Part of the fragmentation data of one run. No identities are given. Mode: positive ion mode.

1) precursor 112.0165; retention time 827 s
- MAJOR (33-100%): 88.0044,97.0093,106.0136
- MODERATE (8-33%): 98.0074,100.0136,109.0185
- MINOR (0-8%): 106.0553,107.0125,110.0050

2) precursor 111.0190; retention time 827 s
- MAJOR (33-100%): 97.0092,106.0147
- MODERATE (8-33%): 88.0037,89.0058,96.9620,98.0075,101.0082,107.0119,109.0118,111.0183

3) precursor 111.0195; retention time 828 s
- MAJOR (33-100%): 97.0093,106.0148
- MODERATE (8-33%): 78.9981,88.0037,88.0621,89.8806,98.0077,100.0128,107.0108,109.0187

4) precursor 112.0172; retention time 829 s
- MAJOR (33-100%): 97.0094,98.0058,106.0130,109.0185
- MODERATE (8-33%): 100.0128,107.0114,110.0162
- MINOR (0-8%): 86.0631,91.0059,102.0095

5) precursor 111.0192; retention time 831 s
- MAJOR (33-100%): 88.0027,97.0090,98.0065,106.0143,107.0095,111.0185
- MODERATE (8-33%): 89.0051,100.0132,109.0143
- MINOR (0-8%): 109.0732

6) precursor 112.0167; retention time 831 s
- MAJOR (33-100%): 97.0089,106.0137
- MODERATE (8-33%): 88.0036,107.0142,110.0173
- MINOR (0-8%): 89.9991,93.0010,97.0869,99.1052,103.9804

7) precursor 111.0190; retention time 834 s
- MAJOR (33-100%): 97.0083,98.0061,106.0137
- MODERATE (8-33%): 78.9970,88.0045,89.0001,95.0583,107.0091,109.0181,111.0190

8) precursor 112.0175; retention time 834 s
- MAJOR (33-100%): 97.0084,106.0128,107.0120
- MODERATE (8-33%): 79.0008,88.0051,89.0070,98.0062,102.0440,109.0133,110.0173

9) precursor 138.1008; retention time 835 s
- MAJOR (33-100%): 138.1004
- MODERATE (8-33%): 116.9691
- MINOR (0-8%): 80.9483,134.9774

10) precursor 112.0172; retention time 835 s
- MAJOR (33-100%): 88.0032,97.0091,98.0066,106.0147,109.0160
- MODERATE (8-33%): 79.0020,89.9985,100.0107,107.0126,112.0186

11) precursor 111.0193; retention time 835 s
- MAJOR (33-100%): 88.0031,97.0084,106.0147
- MODERATE (8-33%): 97.0959,107.0095,109.0172
- MINOR (0-8%): 92.1033,94.0635,100.0118

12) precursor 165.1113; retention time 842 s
- MAJOR (33-100%): 124.0824,125.0820,165.1091
- MODERATE (8-33%): 83.0592,106.0649,125.1060,148.0860,149.0888,152.9719
- MINOR (0-8%): 149.0220

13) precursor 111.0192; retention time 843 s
- MAJOR (33-100%): 88.0037,97.0089,106.0146
- MODERATE (8-33%): 74.9332,87.0029,99.0687,100.0123,105.9981,109.0183,111.0195

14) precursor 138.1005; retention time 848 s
- MAJOR (33-100%): 138.1022
- MODERATE (8-33%): 80.0476,80.9465,116.9732,122.0786
- MINOR (0-8%): 85.0760

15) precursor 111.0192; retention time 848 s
- MAJOR (33-100%): 97.0087,106.0128
- MODERATE (8-33%): 88.0027,109.0182,111.0197
- MINOR (0-8%): 79.8795,98.0078,107.0085

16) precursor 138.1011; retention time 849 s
- MAJOR (33-100%): 138.1016
- MODERATE (8-33%): 80.9468,98.0583,116.9715
- MINOR (0-8%): 98.0200,118.9700

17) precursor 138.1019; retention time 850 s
- MAJOR (33-100%): 138.1006
- MODERATE (8-33%): 97.0776
- MINOR (0-8%): 96.0408,98.0580,120.0806,134.0550

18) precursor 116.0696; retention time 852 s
- MAJOR (33-100%): 116.0707
- MINOR (0-8%): 74.9350,99.0407

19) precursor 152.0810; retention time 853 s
- MAJOR (33-100%): 152.0834
- MODERATE (8-33%): 82.9452,83.0586,108.0789,110.0981,111.0891,123.0923,133.0760,133.9260

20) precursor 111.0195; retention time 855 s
- MAJOR (33-100%): 88.0043,97.0094,106.0123
- MODERATE (8-33%): 78.9978,98.0036,98.8707,107.0116,109.0190,111.0183
- MINOR (0-8%): 76.8721

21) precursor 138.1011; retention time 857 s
- MAJOR (33-100%): 138.0993
- MODERATE (8-33%): 96.0783,112.0905
- MINOR (0-8%): 111.0909,112.9245,116.9692,122.0659

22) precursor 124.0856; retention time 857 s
- MAJOR (33-100%): 124.0854
- MODERATE (8-33%): 123.0908
- MINOR (0-8%): 123.9628,124.0344

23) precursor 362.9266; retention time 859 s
- MAJOR (33-100%): 226.9525
- MODERATE (8-33%): 80.9481,90.9764,158.9624,189.0390,193.0777,294.9403,320.8462
- MINOR (0-8%): 139.0347,330.2423

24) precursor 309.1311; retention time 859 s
- MAJOR (33-100%): 309.1288
- MODERATE (8-33%): 80.9456,107.9645,135.0795,140.9714,159.9688,176.1027,212.9756,249.2589,307.0440

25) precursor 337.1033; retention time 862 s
- MAJOR (33-100%): 337.1001
- MODERATE (8-33%): 80.9430,158.9625,170.0921,190.9035,191.0948,279.1352,292.9987,300.8109,324.2172

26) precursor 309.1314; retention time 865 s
- MAJOR (33-100%): 309.1317
- MODERATE (8-33%): 82.9439,90.9753,140.9007,140.9728,163.1566,267.1064,268.2991,278.0975,285.8977

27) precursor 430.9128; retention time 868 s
- MAJOR (33-100%): 226.9505
- MODERATE (8-33%): 80.9474,158.9621,159.0484,184.8876,231.0717,294.9340,326.0170,382.9210,386.3710

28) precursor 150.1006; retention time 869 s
- MAJOR (33-100%): 150.0981
- MODERATE (8-33%): 80.9470,107.9579,110.0534,111.0674,123.0887
- MINOR (0-8%): 82.9418

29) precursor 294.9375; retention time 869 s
- MAJOR (33-100%): 90.9747,158.9626,226.9488
- MODERATE (8-33%): 80.9456,93.0708,160.0328,253.8794,259.0643,273.0491,293.1135

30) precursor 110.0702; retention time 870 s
- MAJOR (33-100%): 110.0692
- MINOR (0-8%): 83.0639,88.0040,97.0062,106.0110

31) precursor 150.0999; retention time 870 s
- MAJOR (33-100%): 150.1020
- MODERATE (8-33%): 80.9500,82.9433
- MINOR (0-8%): 83.0588,109.0578,132.0488,133.0579,133.0772

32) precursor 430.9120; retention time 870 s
- MAJOR (33-100%): 90.9761,158.9626,226.9495
- MODERATE (8-33%): 80.9468,226.9167,293.1704,362.9305
- MINOR (0-8%): 190.8902,318.8763,388.8525

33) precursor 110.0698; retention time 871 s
- MAJOR (33-100%): 110.0687
- MODERATE (8-33%): 97.0092
- MINOR (0-8%): 87.9991,93.0420,106.0149

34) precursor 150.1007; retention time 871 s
- MAJOR (33-100%): 150.1002
- MODERATE (8-33%): 80.9475,108.0693,110.0673,127.0476
- MINOR (0-8%): 82.9381,107.0600,132.0569,133.0726

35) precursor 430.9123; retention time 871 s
- MAJOR (33-100%): 226.9505
- MODERATE (8-33%): 90.9741,158.9643,294.9369
- MINOR (0-8%): 80.9477,158.9313,184.8913,227.9566,362.8610,362.9245

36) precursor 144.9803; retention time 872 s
- MAJOR (33-100%): 121.9647,144.9805
- MODERATE (8-33%): 123.9627,131.9601
- MINOR (0-8%): 85.0390,117.9781,122.9666,133.9374,133.9581

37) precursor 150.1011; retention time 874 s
- MAJOR (33-100%): 133.0758,150.1007
- MODERATE (8-33%): 90.9706
- MINOR (0-8%): 82.9438,111.0536,111.0921

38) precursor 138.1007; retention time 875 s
- MAJOR (33-100%): 138.1009
- MINOR (0-8%): 97.0749,98.0988,109.0720,116.9704,120.0635,122.0781,123.0779

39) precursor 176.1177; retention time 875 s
- MAJOR (33-100%): 176.1159
- MODERATE (8-33%): 114.0116,119.0632
- MINOR (0-8%): 90.9733,119.0470,132.0789,134.0720,150.0997,151.9353,160.0849

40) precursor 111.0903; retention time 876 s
- MAJOR (33-100%): 111.0902
- MODERATE (8-33%): 97.0089
- MINOR (0-8%): 82.9381,88.0034,95.0127,95.0589,98.0075,100.0075,106.0129,109.0173

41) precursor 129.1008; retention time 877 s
- MAJOR (33-100%): 129.1008
- MODERATE (8-33%): 87.0914,88.0714
- MINOR (0-8%): 87.0744,118.9573

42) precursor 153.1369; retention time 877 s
- MAJOR (33-100%): 153.1379
- MINOR (0-8%): 82.0620,83.0595,94.0640,110.0749,111.0916,112.0644,116.9711,136.0940,137.0701

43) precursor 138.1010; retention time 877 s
- MAJOR (33-100%): 138.1017
- MODERATE (8-33%): 95.0620
- MINOR (0-8%): 97.0762,98.0577,116.9706,133.9743

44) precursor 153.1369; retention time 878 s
- MAJOR (33-100%): 153.1375
- MODERATE (8-33%): 94.0676,110.0711
- MINOR (0-8%): 95.0573,111.0642,113.1166,124.0806,135.0613

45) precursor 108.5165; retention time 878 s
- MAJOR (33-100%): 98.0120
- MODERATE (8-33%): 100.0007,106.0135

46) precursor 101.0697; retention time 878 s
- MAJOR (33-100%): 101.0691
- MODERATE (8-33%): 98.0052
- MINOR (0-8%): 76.9333,88.0171,89.0007,89.9995,97.0076,99.0069

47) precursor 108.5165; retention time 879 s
- MAJOR (33-100%): 98.0129
- MODERATE (8-33%): 87.0013,88.0042,96.0086,106.0120
- MINOR (0-8%): 89.0067,97.0097,98.1338,104.0275,105.0144

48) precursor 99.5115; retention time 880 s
- MAJOR (33-100%): 88.0031,97.0081
- MODERATE (8-33%): 98.0057
- MINOR (0-8%): 74.9350,78.9970,88.0475,91.0079,92.9470,96.0051,97.1353

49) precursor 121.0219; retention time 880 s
- MAJOR (33-100%): 78.9298,88.0222,96.9399,111.0374,112.9630,118.9625
- MODERATE (8-33%): 88.0046,97.0269,113.0137,118.0218

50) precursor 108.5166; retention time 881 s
- MAJOR (33-100%): 87.0036,96.0078,98.0118
- MODERATE (8-33%): 77.9969,86.0049,105.0139
- MINOR (0-8%): 78.9320,95.0115,97.0076,106.0145

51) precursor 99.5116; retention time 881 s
- MAJOR (33-100%): 88.0038,97.0088
- MODERATE (8-33%): 87.0027,96.0089,98.0065
- MINOR (0-8%): 74.9386,78.9984,79.9964,89.0003,93.9551

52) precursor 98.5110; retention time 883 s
- MAJOR (33-100%): 87.0037,96.0080
- MODERATE (8-33%): 88.0038,97.0059
- MINOR (0-8%): 77.9989,86.0149,87.0682,88.0215,90.9501,93.0675

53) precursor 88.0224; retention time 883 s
- MAJOR (33-100%): 87.0032
- MINOR (0-8%): 86.6473,86.8752,87.1321,87.3149,87.5372

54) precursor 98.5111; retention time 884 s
- MAJOR (33-100%): 87.0037,96.0086
- MODERATE (8-33%): 97.0075
- MINOR (0-8%): 77.0034,86.0080,86.0597,87.0564,88.9505,90.9471,95.0016

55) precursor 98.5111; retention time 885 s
- MAJOR (33-100%): 87.0028,96.0086
- MODERATE (8-33%): 86.0069
- MINOR (0-8%): 77.9753,77.9982,79.0174,88.0222,90.0077,90.9481,97.0093

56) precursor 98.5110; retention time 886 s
- MAJOR (33-100%): 87.0032,96.0083
- MODERATE (8-33%): 97.0091
- MINOR (0-8%): 77.9976,86.0048,88.0046,88.0231,90.9453,95.0068

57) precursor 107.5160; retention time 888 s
- MAJOR (33-100%): 86.0065,87.0048
- MODERATE (8-33%): 95.0076,95.0944,95.9921,96.0115,97.0060,101.0229,104.0175,105.0128

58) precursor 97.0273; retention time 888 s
- MAJOR (33-100%): 87.0031
- MINOR (0-8%): 77.9987,90.9474,95.0131

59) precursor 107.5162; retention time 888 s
- MAJOR (33-100%): 86.0050,87.0044,95.0091
- MODERATE (8-33%): 78.9959,98.9506,104.0128

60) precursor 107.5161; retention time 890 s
- MAJOR (33-100%): 86.0052
- MODERATE (8-33%): 85.0072,95.0841,95.1145,97.0041,98.0154,104.0136

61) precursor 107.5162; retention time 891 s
- MAJOR (33-100%): 86.0059,95.0103
- MODERATE (8-33%): 76.9997,78.9958,87.0074,88.9500,93.0175,98.0144,98.9939

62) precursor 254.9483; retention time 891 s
- MAJOR (33-100%): 213.9197,231.9310,250.9393
- MODERATE (8-33%): 123.0603,149.0918,169.9250,201.9232,234.9541,238.9339,252.9431

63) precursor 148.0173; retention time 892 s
- MAJOR (33-100%): 123.9626,130.0070
- MODERATE (8-33%): 113.9629,114.9693,124.0049,128.9514,129.9785,132.9580,144.9768,148.0166

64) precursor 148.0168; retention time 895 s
- MAJOR (33-100%): 123.9627,130.0052,148.0175
- MODERATE (8-33%): 84.9598,108.0389,114.9714,122.0178,126.9726,128.9499,131.9745

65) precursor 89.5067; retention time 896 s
- MAJOR (33-100%): 87.0030
- MINOR (0-8%): 77.9981,86.0059,88.0065

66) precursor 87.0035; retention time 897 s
- MAJOR (33-100%): 84.9578,87.0035
- MODERATE (8-33%): 74.9398,77.9966

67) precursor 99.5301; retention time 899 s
- MAJOR (33-100%): 87.0030,96.0094
- MODERATE (8-33%): 77.9978,90.9481,97.0089
- MINOR (0-8%): 74.9363,86.0034,88.0235,95.0095,97.0287

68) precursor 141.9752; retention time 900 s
- MAJOR (33-100%): 84.9601,97.9687,113.9633,131.9724
- MODERATE (8-33%): 90.9497,92.9464,115.9754,123.0533,136.9522
- MINOR (0-8%): 113.9407

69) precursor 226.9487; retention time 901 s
- MAJOR (33-100%): 128.9509,145.9297,163.9398,181.9508,184.9650,186.9550,204.9589
- MODERATE (8-33%): 140.9623,159.9711,174.9825

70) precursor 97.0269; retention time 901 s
- MAJOR (33-100%): 87.0029,90.9466
- MODERATE (8-33%): 88.0035,88.9072
- MINOR (0-8%): 75.9458,77.9991,78.9855,81.9345

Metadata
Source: Citrus sinensis
Mass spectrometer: maXis 4G
Preparation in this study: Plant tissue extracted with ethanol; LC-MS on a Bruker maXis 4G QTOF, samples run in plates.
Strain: Parson Brown
Material: Leaf
Health: Sick
Hlb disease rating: 3
Genotype: rootstock: Sour Orange
Data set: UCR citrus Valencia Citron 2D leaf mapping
